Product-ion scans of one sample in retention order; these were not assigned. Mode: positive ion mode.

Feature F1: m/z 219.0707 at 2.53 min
(87.0445 0.012) (126.0446 0.140) (133.0169 0.013) (133.0365 0.026) (135.0498 0.013) (139.0515 0.063) (145.0209 0.016) (146.0413 0.133) (148.0584 0.058) (151.0262 0.025) (155.0470 0.128) (159.0512 0.055) (161.0652 0.152) (163.0268 0.020) (168.0565 0.281) (177.0451 0.028) (180.1201 0.013) (181.0643 0.067) (190.0693 0.388) (191.0703 0.028) (195.1390 0.012) (207.0518 0.013) (219.0707 1.000)

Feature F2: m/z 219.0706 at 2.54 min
(100.9909 0.010) (103.0404 0.015) (108.0295 0.011) (117.0403 0.011) (126.0434 0.056) (133.0328 0.017) (135.0495 0.016) (139.0524 0.098) (146.0431 0.115) (148.0556 0.053) (153.0491 0.013) (155.0463 0.120) (159.0495 0.035) (161.0664 0.106) (168.0545 0.196) (169.0371 0.010) (169.0571 0.019) (173.0870 0.011) (177.0587 0.027) (181.0644 0.078) (190.0690 0.322) (195.0584 0.029) (196.0683 0.018) (219.0710 1.000)

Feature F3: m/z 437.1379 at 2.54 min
(93.0741 0.011) (129.0762 0.014) (133.0177 0.021) (145.0197 0.020) (159.1187 0.017) (163.0240 0.012) (164.0695 0.010) (180.0530 0.010) (187.1092 0.025) (189.0452 0.028) (195.0566 0.015) (203.0587 0.021) (207.0510 0.028) (221.0708 0.052) (233.0716 0.056) (247.0848 0.013) (251.0806 0.027) (256.0942 0.010) (257.2023 0.011) (265.0968 0.012) (277.0983 0.027) (296.0953 0.010) (305.1116 0.015) (307.1294 0.011) (321.1222 0.016) (335.1046 0.014) (349.1829 0.030) (363.1631 0.038) (375.1571 0.012) (376.6735 0.011) (379.1273 0.132) (380.1269 0.020) (434.2252 0.014) (435.1544 0.022) (435.2208 0.296) (437.1371 1.000)

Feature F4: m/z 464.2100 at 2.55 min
(89.0243 0.006) (103.0407 0.007) (175.0995 0.006) (236.1038 0.005) (263.1448 0.007) (267.0914 0.006) (406.2047 0.119) (407.2103 0.028) (427.2032 0.008) (444.2375 0.017) (445.2340 0.006) (448.1952 0.007) (449.2127 0.015) (462.1696 0.005) (462.2067 0.006) (462.2530 0.011) (464.2104 1.000)

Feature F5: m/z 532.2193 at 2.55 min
(146.0262 0.054) (231.0665 0.069) (263.0676 0.035) (265.0891 0.046) (275.0904 0.103) (282.0905 0.047) (293.0844 0.036) (297.1128 0.061) (310.0857 0.030) (325.1122 0.046) (327.0891 0.032) (328.0889 0.038) (342.1100 0.049) (473.1445 1.000) (474.1462 0.238) (475.1481 0.030) (530.2319 0.063) (532.2186 0.921)

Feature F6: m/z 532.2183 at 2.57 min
(231.0651 0.072) (237.0911 0.041) (250.0613 0.029) (265.0856 0.077) (275.0912 0.111) (282.0885 0.029) (293.0830 0.047) (297.1128 0.066) (325.1068 0.053) (327.0879 0.046) (342.1104 0.083) (357.1325 0.033) (473.1442 0.924) (474.1476 0.306) (475.1470 0.030) (532.2183 1.000)

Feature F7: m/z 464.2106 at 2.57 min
(103.0370 0.006) (137.0795 0.007) (147.0771 0.007) (177.1090 0.006) (185.0545 0.010) (189.0312 0.008) (194.1012 0.006) (206.1245 0.006) (223.0694 0.007) (227.1037 0.011) (229.1268 0.010) (232.1678 0.007) (236.1420 0.007) (249.1499 0.007) (253.0971 0.007) (254.1085 0.006) (254.1775 0.007) (257.1227 0.007) (263.1459 0.007) (264.0123 0.007) (273.0867 0.007) (285.0963 0.008) (309.1380 0.006) (318.1432 0.006) (362.2012 0.007) (406.2052 0.112) (407.2086 0.024) (416.2436 0.012) (428.1703 0.009) (444.2314 0.017) (445.2370 0.009) (447.1922 0.009) (448.1824 0.008) (461.3149 0.008) (462.2115 0.009) (464.2098 1.000)

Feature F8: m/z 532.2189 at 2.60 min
(231.0669 0.077) (250.0647 0.030) (265.0870 0.063) (275.0912 0.118) (293.0808 0.034) (297.1119 0.090) (325.1093 0.049) (327.0856 0.039) (342.1136 0.049) (473.1455 1.000) (474.1474 0.260) (475.1523 0.049) (532.2184 0.841)

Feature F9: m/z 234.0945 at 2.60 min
(115.0062 0.021) (117.0396 0.022) (117.0749 0.012) (118.9983 0.014) (126.0439 0.063) (135.0488 0.029) (139.0523 0.162) (145.0167 0.041) (145.0579 0.013) (146.0457 0.018) (147.0359 0.014) (148.0573 0.038) (152.0618 0.049) (159.0500 0.027) (161.0656 0.322) (163.0266 0.072) (168.0564 0.085) (174.0746 0.064) (177.0583 0.036) (181.0385 0.026) (183.0783 0.262) (189.0409 0.012) (190.0671 0.020) (195.0598 0.028) (196.0845 0.044) (203.0777 0.017) (205.0413 0.019) (205.0911 0.362) (206.0924 0.015) (207.0545 0.112) (208.0609 0.016) (212.0847 0.036) (221.0706 0.016) (225.0619 0.016) (225.0880 0.026) (234.0946 1.000)

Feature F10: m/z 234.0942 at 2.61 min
(86.0628 0.009) (104.0285 0.014) (113.0369 0.015) (120.0261 0.012) (124.0304 0.009) (126.0444 0.032) (133.0186 0.018) (137.0359 0.027) (139.0522 0.090) (145.0190 0.025) (146.0423 0.071) (148.0582 0.036) (151.0292 0.009) (152.0613 0.014) (155.0469 0.040) (159.0509 0.038) (161.0097 0.012) (161.0654 0.212) (163.0259 0.028) (168.0587 0.025) (174.0742 0.049) (177.0443 0.021) (181.0408 0.019) (181.0613 0.030) (183.0788 0.222) (189.0401 0.017) (196.0866 0.013) (203.0762 0.022) (205.0396 0.010) (205.0928 0.203) (206.0958 0.012) (207.0521 0.062) (212.0785 0.028) (225.0642 0.009) (231.0500 0.013) (234.0942 1.000)

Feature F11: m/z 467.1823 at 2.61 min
(349.1830 0.045) (407.1890 0.188) (408.1908 0.038) (465.1945 1.000) (467.1837 0.285)

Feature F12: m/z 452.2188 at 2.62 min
(393.2096 0.575) (394.2134 0.099) (452.2185 1.000)

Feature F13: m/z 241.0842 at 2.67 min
(84.0828 0.026) (98.0731 0.023) (103.0540 0.023) (120.0237 0.025) (126.0452 0.039) (135.0483 0.045) (137.0128 0.024) (137.0699 0.030) (139.0506 0.082) (145.0268 0.023) (146.0414 0.149) (152.0669 0.028) (154.8382 0.045) (155.0432 0.048) (161.0674 0.168) (168.0554 0.418) (169.0587 0.025) (170.0528 0.026) (177.0387 0.057) (177.0621 0.048) (179.0707 0.024) (179.0967 0.028) (181.0670 0.074) (183.0785 0.119) (190.0684 0.165) (195.0582 0.042) (195.0969 0.023) (203.0739 0.067) (207.0530 0.061) (212.0813 0.190) (213.0859 0.025) (218.0846 0.087) (219.1099 0.027) (224.1256 0.026) (232.1196 0.026) (241.0830 1.000)

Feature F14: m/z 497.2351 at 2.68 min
(117.8459 0.011) (159.0893 0.010) (173.1311 0.009) (179.0845 0.008) (183.1492 0.011) (194.0666 0.010) (200.1267 0.008) (201.1101 0.010) (209.1441 0.010) (222.0193 0.016) (228.0681 0.009) (231.0515 0.009) (244.1219 0.009) (247.1043 0.008) (249.1171 0.017) (262.1258 0.008) (265.1447 0.008) (271.0834 0.020) (277.0985 0.013) (277.1390 0.008) (289.0482 0.008) (293.0728 0.008) (324.0865 0.010) (330.1195 0.010) (357.1262 0.008) (369.4237 0.008) (407.1990 0.016) (407.2829 0.012) (408.0745 0.008) (448.2571 0.009) (449.3452 0.010) (452.1988 0.010) (489.8133 0.011) (494.2506 0.015) (495.2453 0.161) (497.2366 1.000)

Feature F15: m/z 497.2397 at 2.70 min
(437.2362 0.124) (495.2415 1.000) (497.2446 0.050)

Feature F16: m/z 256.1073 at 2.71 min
(115.0113 0.013) (126.0447 0.017) (133.0302 0.025) (137.0395 0.012) (139.0509 0.044) (142.0398 0.011) (145.0148 0.022) (146.0416 0.097) (147.0399 0.012) (148.0558 0.043) (152.0604 0.046) (155.0431 0.012) (159.0482 0.026) (161.0653 0.184) (163.0278 0.054) (168.0555 0.105) (174.0726 0.074) (177.0595 0.054) (181.0365 0.025) (181.0621 0.062) (183.0782 0.161) (184.0829 0.013) (189.0453 0.040) (196.0867 0.071) (203.0751 0.058) (205.0913 0.194) (207.0534 0.042) (212.0765 0.019) (221.0333 0.013) (221.0651 0.014) (225.0892 0.021) (227.1037 0.193) (233.0683 0.022) (234.0927 0.049) (251.0824 0.050) (256.1078 1.000)

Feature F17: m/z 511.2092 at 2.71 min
(115.0077 0.006) (129.0683 0.006) (145.0148 0.009) (163.0274 0.013) (177.0437 0.006) (181.0384 0.007) (189.0433 0.012) (205.0346 0.007) (207.0552 0.067) (221.0706 0.014) (233.0712 0.050) (234.0735 0.008) (247.0894 0.012) (249.1041 0.005) (251.0825 0.069) (277.0959 0.039) (278.1010 0.008) (303.1092 0.007) (321.1245 0.014) (335.1342 0.008) (347.1367 0.010) (361.2133 0.006) (365.1519 0.018) (379.1584 0.007) (393.2126 0.016) (409.1785 0.016) (410.1771 0.006) (423.1819 0.006) (451.2142 0.017) (452.2206 0.007) (453.1999 0.022) (454.2059 0.010) (493.2083 0.008) (508.2357 0.022) (509.2209 0.167) (511.2083 1.000)

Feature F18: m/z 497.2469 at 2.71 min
(437.2366 0.146) (495.2415 1.000) (497.2468 0.044)

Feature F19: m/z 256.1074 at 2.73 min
(126.0440 0.032) (130.0531 0.016) (133.0175 0.035) (139.0528 0.068) (145.0192 0.016) (146.0409 0.036) (148.0595 0.025) (152.0598 0.048) (155.0471 0.054) (156.0484 0.019) (159.0471 0.044) (160.0495 0.018) (161.0648 0.122) (163.0285 0.021) (168.0555 0.084) (174.0736 0.072) (177.0471 0.044) (181.0376 0.029) (181.0615 0.022) (183.0786 0.135) (184.0821 0.018) (190.0724 0.020) (195.0527 0.015) (196.0884 0.059) (203.0723 0.052) (205.0910 0.126) (207.0561 0.049) (221.0706 0.048) (225.0879 0.025) (227.1047 0.171) (228.1046 0.020) (233.0677 0.040) (234.0946 0.024) (247.0960 0.020) (251.0816 0.055) (256.1083 1.000)

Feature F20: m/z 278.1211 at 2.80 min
(89.0619 0.019) (120.0816 0.015) (133.0166 0.013) (133.0344 0.013) (139.0520 0.026) (145.0183 0.024) (146.0409 0.097) (147.0407 0.022) (152.0584 0.013) (155.0456 0.043) (159.0501 0.053) (161.0673 0.136) (163.0289 0.036) (168.0542 0.080) (174.0741 0.034) (177.0449 0.025) (181.0650 0.067) (183.0784 0.123) (189.0457 0.051) (196.0880 0.042) (203.0785 0.068) (205.0928 0.120) (206.0914 0.016) (207.0515 0.040) (218.0971 0.026) (225.0668 0.020) (225.0908 0.054) (227.1033 0.092) (233.0678 0.031) (234.0919 0.013) (247.0997 0.025) (249.1173 0.034) (251.0832 0.036) (256.1049 0.033) (265.0986 0.021) (278.1214 1.000)

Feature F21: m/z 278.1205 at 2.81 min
(89.0590 0.015) (133.0190 0.011) (137.0393 0.012) (139.0517 0.055) (145.0173 0.017) (146.0421 0.062) (148.0605 0.018) (151.0298 0.014) (152.0582 0.018) (155.0471 0.036) (159.0501 0.022) (161.0648 0.106) (163.0269 0.040) (168.0556 0.074) (174.0732 0.066) (177.0464 0.027) (181.0625 0.072) (183.0775 0.112) (189.0437 0.029) (190.0708 0.014) (195.0555 0.020) (196.0853 0.070) (203.0783 0.023) (205.0413 0.014) (205.0920 0.124) (207.0547 0.069) (221.0695 0.011) (225.0879 0.025) (227.1050 0.111) (233.0691 0.031) (234.0951 0.018) (235.0948 0.010) (247.0999 0.027) (249.1166 0.049) (251.0807 0.047) (278.1215 1.000)

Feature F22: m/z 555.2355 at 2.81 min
(437.2361 0.070) (495.2423 0.193) (496.2444 0.048) (553.2466 1.000) (555.2377 0.487)

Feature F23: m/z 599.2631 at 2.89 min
(145.0201 0.006) (163.0277 0.016) (177.0481 0.010) (189.0443 0.018) (207.0545 0.023) (215.1482 0.007) (233.0694 0.032) (234.0787 0.008) (235.1106 0.008) (251.0795 0.058) (259.0860 0.009) (267.1743 0.009) (277.0937 0.025) (303.1110 0.012) (321.1179 0.019) (366.1512 0.008) (373.1432 0.010) (443.2234 0.007) (453.1964 0.010) (455.1601 0.007) (481.1674 0.007) (497.0269 0.006) (497.2239 0.012) (538.2863 0.016) (539.2709 0.007) (539.3060 0.011) (541.2195 0.006) (541.2545 0.007) (561.3016 0.008) (582.2374 0.006) (596.1777 0.008) (596.2094 0.007) (596.2870 0.068) (597.1803 0.008) (597.2836 0.069) (599.2623 1.000)

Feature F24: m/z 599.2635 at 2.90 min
(481.2620 0.059) (539.2686 0.175) (540.2715 0.049) (597.2732 1.000) (599.2689 0.146)

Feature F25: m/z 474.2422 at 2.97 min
(114.1024 0.297) (115.1056 0.046) (131.1299 0.259) (161.0576 0.034) (175.0743 0.024) (177.0548 0.028) (181.0690 0.032) (191.0719 0.041) (195.0804 0.176) (203.0724 0.045) (205.0648 0.026) (208.0726 0.027) (219.0676 0.040) (223.0758 0.342) (224.0802 0.037) (237.0892 0.088) (238.0967 0.032) (255.1024 0.794) (256.1056 0.128) (265.0852 0.036) (279.1012 0.029) (283.0954 0.025) (297.1129 0.519) (298.1167 0.100) (315.1235 0.298) (316.1275 0.078) (325.1082 0.028) (333.1481 0.025) (414.1921 0.163) (415.1950 0.029) (455.2227 0.029) (456.2144 0.097) (471.2271 0.059) (472.2270 0.026) (474.2431 1.000)

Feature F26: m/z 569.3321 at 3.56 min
(80.0550 0.085) (87.0426 0.094) (89.0597 0.440) (103.0401 0.963) (103.0766 0.161) (104.0452 0.111) (117.0904 0.108) (124.0819 0.229) (131.0713 0.310) (133.0851 1.000) (134.0902 0.153) (147.0655 0.319) (155.0980 0.166) (175.0956 0.084) (177.1134 0.652) (190.1164 0.073) (191.0905 0.194) (199.1263 0.301) (207.1223 0.075) (217.1071 0.127) (219.1232 0.131) (221.1388 0.226) (235.1189 0.211) (243.1513 0.198) (251.1505 0.090) (259.1566 0.096) (261.1438 0.083) (263.1350 0.072) (302.6824 0.140) (309.1890 0.118) (367.1976 0.092) (560.8115 0.154) (561.3235 0.126) (566.2936 0.075) (567.2978 0.230) (569.3335 0.530)

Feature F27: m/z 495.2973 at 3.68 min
(396.3272 0.596) (397.3304 0.158) (414.3376 1.000) (415.3412 0.273) (416.3441 0.043) (495.2975 0.186)

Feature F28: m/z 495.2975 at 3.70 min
(396.3268 0.579) (397.3309 0.149) (414.3374 1.000) (415.3411 0.269) (416.3450 0.044) (495.2968 0.257)

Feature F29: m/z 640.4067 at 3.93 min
(80.0540 0.116) (87.0428 0.102) (89.0594 0.861) (90.0651 0.075) (102.0671 0.168) (113.0612 0.065) (117.0918 0.107) (124.0824 0.182) (133.0871 1.000) (144.0771 0.067) (155.0989 0.121) (168.1062 0.163) (177.1115 0.777) (178.1061 0.068) (188.1018 0.089) (199.1256 0.208) (221.1360 0.193) (232.1341 0.077) (243.1511 0.144) (265.1622 0.116) (301.1549 0.123) (305.8636 0.067) (325.1846 0.065) (333.1785 0.068) (337.1989 0.067) (349.1805 0.072) (634.7283 0.097) (635.0674 0.279) (635.4118 0.075) (636.3734 0.106) (636.7162 0.076) (637.0474 0.073) (637.2991 0.084) (638.2768 0.070) (638.3710 0.082) (640.4081 0.197)

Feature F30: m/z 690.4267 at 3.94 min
(87.0450 0.078) (89.0602 0.307) (90.0637 0.054) (102.0713 0.053) (109.1039 0.061) (131.0730 0.123) (133.0836 0.148) (165.0906 0.072) (197.1140 0.117) (201.1136 0.058) (215.1291 1.000) (216.0230 0.061) (245.1354 0.085) (259.1511 0.175) (271.1566 0.054) (287.1354 0.078) (303.1838 0.237) (307.1733 0.078) (320.2354 0.070) (330.1575 0.061) (347.2004 0.110) (367.2261 0.054) (381.1793 0.088) (389.2464 0.056) (391.2203 0.069) (411.1619 0.078) (428.2406 0.056) (483.1196 0.057) (655.3806 0.066) (655.4478 0.061) (658.0638 0.067) (673.3998 0.056) (677.7373 0.058) (687.3607 0.108) (688.3787 0.110) (690.4182 0.633)

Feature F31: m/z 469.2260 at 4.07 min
(89.0621 0.055) (124.1252 0.048) (133.0851 0.106) (135.1189 0.090) (145.1017 0.140) (157.0992 0.085) (173.1340 0.049) (177.1292 0.073) (213.1676 0.102) (215.1812 0.079) (223.1462 0.072) (224.0908 0.050) (245.1539 0.057) (285.1202 0.064) (299.1442 0.050) (309.2584 0.212) (337.2532 0.080) (339.1600 0.063) (341.1234 0.048) (355.2599 0.364) (356.2969 0.078) (371.2604 1.000) (372.2234 0.056) (372.2618 0.296) (389.1439 0.055) (407.2307 0.124) (430.3023 0.067) (438.7896 0.064) (449.2503 0.054) (453.1805 0.049) (453.2303 0.333) (454.2086 0.054) (454.2395 0.085) (466.2695 0.050) (467.2699 0.055) (469.2287 0.596)

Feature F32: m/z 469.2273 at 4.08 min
(89.0581 0.085) (131.0822 0.049) (133.0826 0.041) (145.1006 0.056) (147.1185 0.033) (149.1309 0.037) (173.0233 0.037) (211.1481 0.039) (220.1282 0.033) (229.1590 0.036) (237.1534 0.037) (257.1179 0.038) (269.1293 0.031) (295.1686 0.034) (309.2544 0.055) (311.1966 0.038) (337.2577 0.049) (341.1134 0.043) (355.2641 0.183) (356.2651 0.038) (356.3002 0.075) (371.2567 1.000) (372.2611 0.238) (373.2770 0.031) (393.1305 0.031) (407.2289 0.144) (425.2398 0.033) (451.2182 0.037) (453.2354 0.154) (454.2361 0.110) (466.1539 0.033) (466.2278 0.058) (466.3111 0.041) (467.1775 0.039) (467.2458 0.054) (469.2276 0.523)

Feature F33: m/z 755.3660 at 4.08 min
(89.0576 0.161) (103.0426 0.075) (124.0799 0.130) (177.1144 0.129) (199.1061 0.071) (199.1275 0.065) (213.1576 0.066) (268.1324 0.824) (269.1402 0.080) (280.1325 0.216) (281.1306 0.111) (301.1593 0.390) (313.1577 0.084) (343.1654 1.000) (344.1664 0.182) (345.1759 0.075) (355.1660 0.072) (357.2780 0.099) (378.2396 0.072) (383.1554 0.065) (393.2192 0.071) (403.1934 0.090) (404.2077 0.115) (445.2132 0.072) (446.1824 0.077) (446.2180 0.077) (459.1877 0.083) (506.2086 0.095) (568.2826 0.151) (591.3090 0.235) (592.3323 0.099) (630.2707 0.100) (631.2765 0.124) (648.7883 0.077) (753.3819 0.075) (755.3738 0.446)

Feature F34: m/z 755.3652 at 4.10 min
(177.1158 0.179) (221.1414 0.105) (227.1188 0.081) (231.1066 0.095) (268.1316 1.000) (269.1386 0.291) (280.1325 0.196) (291.1672 0.145) (292.1832 0.083) (301.1561 0.738) (302.1640 0.140) (318.1570 0.090) (325.1553 0.106) (343.1642 0.814) (344.1673 0.453) (345.1728 0.088) (391.1988 0.098) (393.2291 0.083) (394.2214 0.101) (403.2020 0.307) (443.1899 0.157) (444.2071 0.108) (445.2122 0.110) (455.1435 0.090) (463.2455 0.090) (467.2412 0.100) (506.2217 0.144) (521.6997 0.081) (568.2662 0.095) (591.3188 0.387) (593.3242 0.093) (629.2283 0.093) (630.2946 0.176) (737.3259 0.095) (753.3117 0.108) (755.3712 0.485)

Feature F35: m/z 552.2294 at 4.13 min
(89.0582 0.065) (119.0852 0.084) (124.0772 0.058) (133.0875 0.106) (199.1385 0.049) (201.1614 0.077) (216.1203 0.054) (267.1860 0.058) (323.1363 0.075) (355.1830 0.052) (359.1882 0.050) (393.2086 0.088) (394.2132 0.094) (395.2265 0.302) (396.2266 0.101) (411.2238 0.098) (413.2377 0.792) (414.2405 0.181) (431.2463 0.335) (432.2397 0.052) (447.2380 0.155) (492.1791 0.063) (493.1935 0.354) (494.1910 0.145) (500.2644 0.061) (509.1752 0.077) (510.1923 0.079) (511.2035 1.000) (512.2064 0.215) (513.2061 0.130) (527.1987 0.177) (528.1905 0.058) (529.2143 0.270) (530.2117 0.088) (547.2247 0.065) (549.3662 0.052)

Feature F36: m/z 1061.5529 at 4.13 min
(346.1930 0.043) (348.2068 0.063) (392.1971 0.030) (406.2102 0.042) (421.2410 0.062) (464.2186 0.317) (465.2260 0.249) (466.2291 0.102) (589.3019 1.000) (590.3058 0.498) (591.3077 0.104)

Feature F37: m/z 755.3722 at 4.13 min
(93.0721 0.054) (164.0696 0.078) (210.1126 0.057) (232.0995 0.048) (268.1332 0.427) (269.1340 0.147) (284.1411 0.049) (301.1555 0.195) (302.1580 0.061) (303.1883 0.054) (343.1653 1.000) (344.1683 0.307) (354.1516 0.064) (355.2658 0.079) (357.1549 0.055) (393.2233 0.077) (403.2055 0.061) (439.2209 0.056) (443.2028 0.072) (445.2161 0.069) (446.1898 0.070) (462.2366 0.093) (465.2048 0.062) (466.2423 0.051) (470.2455 0.063) (506.2312 0.137) (507.2357 0.072) (589.2955 0.065) (591.3170 0.188) (592.3065 0.061) (592.3402 0.055) (599.2740 0.053) (615.7818 0.050) (752.2903 0.055) (752.3795 0.067) (755.3691 0.396)

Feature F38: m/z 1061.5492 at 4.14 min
(299.1357 0.031) (333.1837 0.044) (346.1939 0.063) (348.2089 0.042) (421.2363 0.069) (464.2158 0.343) (465.2239 0.295) (466.2309 0.113) (467.2350 0.033) (589.3014 1.000) (590.3026 0.390) (591.3079 0.133)

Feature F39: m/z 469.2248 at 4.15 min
(133.1025 0.080) (135.1165 0.059) (145.1020 0.043) (175.1473 0.038) (182.0872 0.056) (191.1458 0.035) (200.1527 0.043) (213.1055 0.045) (225.1012 0.039) (227.1212 0.040) (235.1732 0.044) (241.1434 0.034) (243.1508 0.040) (259.1400 0.035) (271.1082 0.105) (273.1158 0.045) (286.8719 0.034) (287.1413 0.149) (288.1407 0.045) (289.1494 0.040) (299.1493 0.096) (309.2545 0.051) (315.1372 0.040) (337.2510 0.064) (338.1493 0.040) (355.2651 0.060) (371.2587 1.000) (372.2607 0.341) (373.2667 0.129) (380.1630 0.040) (395.1941 0.039) (408.1929 0.261) (409.1980 0.036) (466.2413 0.044) (467.2473 0.041) (469.2236 0.624)

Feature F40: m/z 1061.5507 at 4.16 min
(346.1877 0.033) (348.2063 0.051) (392.1968 0.035) (406.2177 0.040) (421.2356 0.052) (464.2171 0.265) (465.2254 0.283) (466.2310 0.091) (589.3036 1.000) (590.3046 0.352) (591.3103 0.090)

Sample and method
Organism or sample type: Homo sapiens
Acquired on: maXis
Preparation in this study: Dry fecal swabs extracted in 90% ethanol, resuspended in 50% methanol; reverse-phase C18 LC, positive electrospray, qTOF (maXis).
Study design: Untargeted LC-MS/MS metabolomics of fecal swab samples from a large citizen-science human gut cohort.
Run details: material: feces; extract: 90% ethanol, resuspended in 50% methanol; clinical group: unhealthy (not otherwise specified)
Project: AmericanGut3K dataset
